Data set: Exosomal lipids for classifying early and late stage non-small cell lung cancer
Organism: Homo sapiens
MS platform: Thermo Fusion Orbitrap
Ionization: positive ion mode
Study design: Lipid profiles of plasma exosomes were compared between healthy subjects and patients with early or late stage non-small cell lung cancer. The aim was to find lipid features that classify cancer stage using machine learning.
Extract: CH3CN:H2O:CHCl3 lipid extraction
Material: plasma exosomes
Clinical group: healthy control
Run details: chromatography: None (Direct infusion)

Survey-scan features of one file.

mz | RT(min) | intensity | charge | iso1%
560.416 | 5.29 | 1.6e5 | - | -
389.113 | 5.29 | 1.6e5 | - | -
348.181 | 5.29 | 1.6e5 | - | -
182.190 | 5.29 | 1.5e5 | - | -
808.585 | 5.29 | 1.5e5 | - | -
354.337 | 5.29 | 1.5e5 | - | -
357.102 | 5.29 | 1.4e5 | - | -
638.520 | 5.29 | 1.4e5 | - | -
644.494 | 5.29 | 1.3e5 | - | -
594.494 | 5.29 | 1.3e5 | - | -
600.468 | 5.29 | 1.2e5 | - | -
556.442 | 5.29 | 1.2e5 | - | -
750.341 | 5.29 | 1.2e5 | - | -
516.390 | 5.29 | 1.2e5 | - | -
326.217 | 5.29 | 1.1e5 | - | -
942.636 | 5.29 | 1.1e5 | - | -
604.406 | 5.29 | 1.1e5 | - | -
512.416 | 5.29 | 1.1e5 | - | -
358.241 | 5.29 | 1.0e5 | - | -
726.573 | 5.29 | 1.0e5 | - | -
732.374 | 5.29 | 1.0e5 | - | -
714.364 | 5.29 | 9.9e4 | - | -
376.298 | 5.29 | 9.7e4 | - | -
814.625 | 5.29 | 9.4e4 | - | -
824.573 | 5.29 | 9.2e4 | - | -
468.390 | 5.29 | 9.0e4 | - | -
414.270 | 5.29 | 8.5e4 | - | -
413.266 | 5.29 | 8.5e4 | - | -
550.468 | 5.29 | 8.1e4 | - | -
424.282 | 5.29 | 8.1e4 | - | -
688.521 | 5.29 | 7.6e4 | - | -
312.202 | 5.29 | 7.6e4 | - | -
441.298 | 5.29 | 7.4e4 | - | -
474.327 | 5.29 | 7.3e4 | - | -
457.219 | 5.29 | 7.0e4 | - | -
812.609 | 5.29 | 6.7e4 | - | -
548.364 | 5.29 | 6.6e4 | - | -
551.632 | 5.29 | 6.4e4 | - | -
372.259 | 5.29 | 5.8e4 | - | -
568.388 | 5.29 | 5.7e4 | - | -
370.244 | 5.29 | 5.7e4 | - | -
702.536 | 5.29 | 5.6e4 | - | -
242.284 | 5.29 | 5.5e4 | - | -
832.241 | 5.29 | 5.3e4 | - | -
405.782 | 5.29 | 5.1e4 | - | -
497.343 | 5.29 | 5.0e4 | - | -
903.821 | 5.29 | 4.7e4 | - | -
647.459 | 5.38 | 8.7e5 | 1 | 28
344.226 | 5.38 | 9.7e4 | - | -
173.449 | 5.38 | 9.6e4 | - | -
685.415 | 5.38 | 7.9e4 | - | -
672.526 | 5.38 | 5.9e4 | - | -
478.844 | 5.38 | 5.0e4 | - | -
696.607 | 5.38 | 4.2e4 | - | -
216.923 | 5.47 | 9.7e4 | - | -
546.831 | 5.47 | 6.7e4 | - | -
687.548 | 5.47 | 4.6e4 | - | -
204.084 | 5.47 | 3.4e4 | - | -
410.856 | 5.47 | 3.0e4 | - | -
217.107 | 5.56 | 6.3e4 | - | -
1213.482 | 5.65 | 4.0e4 | - | -
258.170 | 5.65 | 3.5e4 | - | -
648.462 | 5.74 | 4.0e5 | 1 | 23
812.613 | 5.74 | 6.5e4 | - | -
475.415 | 5.74 | 5.2e4 | - | -
604.566 | 5.74 | 5.1e4 | - | -
362.330 | 5.74 | 4.9e4 | - | -
358.308 | 5.74 | 4.3e4 | - | -
669.441 | 5.74 | 4.2e4 | - | -
704.578 | 5.74 | 4.2e4 | - | -
488.343 | 5.74 | 3.7e4 | - | -
242.211 | 5.74 | 3.5e4 | - | -
512.504 | 5.74 | 3.0e4 | - | -
560.872 | 5.83 | 4.4e4 | - | -
226.951 | 5.92 | 6.8e5 | - | -
641.149 | 5.92 | 6.9e4 | - | -
217.107 | 5.92 | 6.8e4 | - | -
404.915 | 5.92 | 4.7e4 | - | -
598.848 | 5.92 | 4.7e4 | - | -
505.174 | 5.92 | 4.2e4 | - | -
694.832 | 5.92 | 4.2e4 | - | -
628.859 | 5.92 | 4.0e4 | - | -
388.128 | 5.92 | 3.8e4 | - | -
499.905 | 5.92 | 3.6e4 | - | -
474.940 | 6.01 | 6.3e4 | - | -
551.217 | 6.01 | 5.7e4 | - | -
433.331 | 6.10 | 2.8e4 | - | -
731.741 | 6.28 | 6.1e4 | - | -
804.551 | 6.28 | 4.6e4 | - | -
315.309 | 6.28 | 4.4e4 | - | -
1057.916 | 6.37 | 1.1e5 | 1 | 66
1213.724 | 6.55 | 1.1e5 | - | -
554.463 | 6.55 | 7.0e4 | - | -
328.357 | 6.55 | 6.5e4 | - | -
746.646 | 6.55 | 4.8e4 | - | -
1018.971 | 6.55 | 4.3e4 | - | -
322.272 | 6.55 | 3.7e4 | - | -
199.133 | 6.55 | 3.7e4 | - | -
354.337 | 6.64 | 2.1e5 | - | -
876.801 | 6.64 | 2.0e5 | - | -
